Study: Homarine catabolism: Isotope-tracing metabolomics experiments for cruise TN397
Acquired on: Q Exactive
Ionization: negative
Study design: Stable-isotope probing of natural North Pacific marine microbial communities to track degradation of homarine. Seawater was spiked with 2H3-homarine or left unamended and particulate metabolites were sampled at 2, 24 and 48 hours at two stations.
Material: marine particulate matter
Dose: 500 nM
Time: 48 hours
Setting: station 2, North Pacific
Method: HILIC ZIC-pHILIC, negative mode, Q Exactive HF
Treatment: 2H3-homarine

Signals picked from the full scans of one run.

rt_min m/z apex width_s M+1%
12.11 141.001 9.2e4 33 -
12.11 214.081 8.6e4 20 -
12.11 61.043 5.8e4 10 -
12.12 112.014 6.3e4 7 -
12.12 95.975 5.3e4 21 -
12.17 208.934 3.5e5 13 -
12.17 341.109 2.2e5 11 -
12.17 174.088 1.1e5 10 -
12.17 174.954 9.7e4 34 -
12.19 116.927 1.7e5 22 -
12.19 120.019 5.4e4 9 -
12.20 61.017 4.5e5 6 -
12.20 131.082 1.6e5 10 -
12.20 94.931 5.9e4 11 -
12.22 161.045 2.0e5 33 -
12.22 305.996 1.2e5 14 -
12.22 187.987 6.3e4 9 -
12.22 134.894 5.1e4 6 -
12.22 140.045 5.0e4 6 -
12.22 164.046 5.0e4 17 -
12.23 115.003 1.6e5 12 -
12.25 133.033 3.6e5 14 -
12.26 154.011 1.2e5 13 -
12.26 287.050 5.3e4 7 -
12.28 193.068 5.6e4 11 -
12.28 162.078 5.2e4 6 -
12.28 150.030 5.1e4 18 -
12.29 172.010 1.1e5 13 -
12.29 171.138 6.5e4 37 -
12.31 273.038 6.4e4 10 -
12.32 203.067 8.7e4 27 -
12.32 168.042 6.1e4 22 -
12.34 90.970 4.9e5 31 -
12.34 182.058 1.8e5 20 -
12.34 244.059 1.7e5 24 -
12.35 61.027 7.9e4 8 -
12.37 78.958 1.6e5 52 -
12.39 154.947 3.8e5 34 -
12.40 216.135 7.9e4 12 -
12.40 300.049 6.7e4 23 -
12.40 286.912 5.0e4 15 -
12.43 90.970 5.5e5 10 -
12.43 61.036 9.2e4 13 -
12.43 214.081 8.5e4 19 -
12.45 85.040 7.3e4 6 -
12.45 148.062 5.2e4 11 -
12.46 95.979 5.2e5 50 -
12.46 80.011 5.2e4 27 -
12.48 173.957 1.5e5 23 -
12.48 232.924 9.6e4 16 -
12.48 274.105 8.7e4 14 -
12.48 107.037 6.7e4 9 -
12.51 61.017 4.2e5 6 -
12.51 174.040 2.3e5 14 -
12.51 116.927 1.4e5 82 -
12.53 191.056 1.4e5 29 -
12.53 124.059 5.1e4 21 -
12.54 146.071 1.5e5 16 -
12.54 306.050 1.1e5 14 -
12.54 213.088 6.9e4 8 -
12.54 137.054 6.3e4 7 -
12.54 122.071 5.3e4 7 -
12.54 205.072 5.2e4 18 -
12.54 157.011 5.0e4 11 -
12.56 134.960 1.0e5 43 -
12.56 61.027 8.9e4 16 -
12.57 214.081 6.8e4 9 -
12.59 245.114 6.8e4 12 -
12.60 129.018 1.3e5 21 -
12.60 235.953 7.5e4 45 -
12.60 207.051 6.0e4 11 -
12.62 61.998 1.2e5 59 -
12.64 253.050 7.2e4 11 -
12.64 121.059 6.3e4 23 -
12.65 103.039 6.4e4 16 -
12.68 118.022 9.6e4 8 -
12.70 122.035 5.4e5 21 -
12.70 114.019 1.7e5 41 -
12.70 96.008 1.4e5 25 -
12.70 107.037 1.3e5 15 -
12.70 99.008 1.0e5 29 -
12.70 162.030 5.7e4 13 -
12.70 137.071 5.7e4 14 -
12.70 218.105 5.5e4 7 -
12.73 61.017 5.7e5 5 -
12.75 193.071 3.4e5 12 -
12.75 61.004 7.6e4 18 -
12.75 210.986 6.6e4 12 -
12.75 231.099 6.5e4 9 -
12.75 125.071 6.0e4 16 -
12.78 139.062 5.0e4 8 -
12.79 233.078 1.0e5 8 -
12.79 136.990 8.2e4 6 -
12.79 68.024 6.9e4 46 -
12.79 302.534 5.3e4 7 -
12.81 90.970 5.9e5 12 -
12.81 134.046 7.6e4 25 -
12.81 93.019 6.6e4 10 -
12.81 205.159 5.8e4 16 -
12.82 213.089 9.0e4 10 -
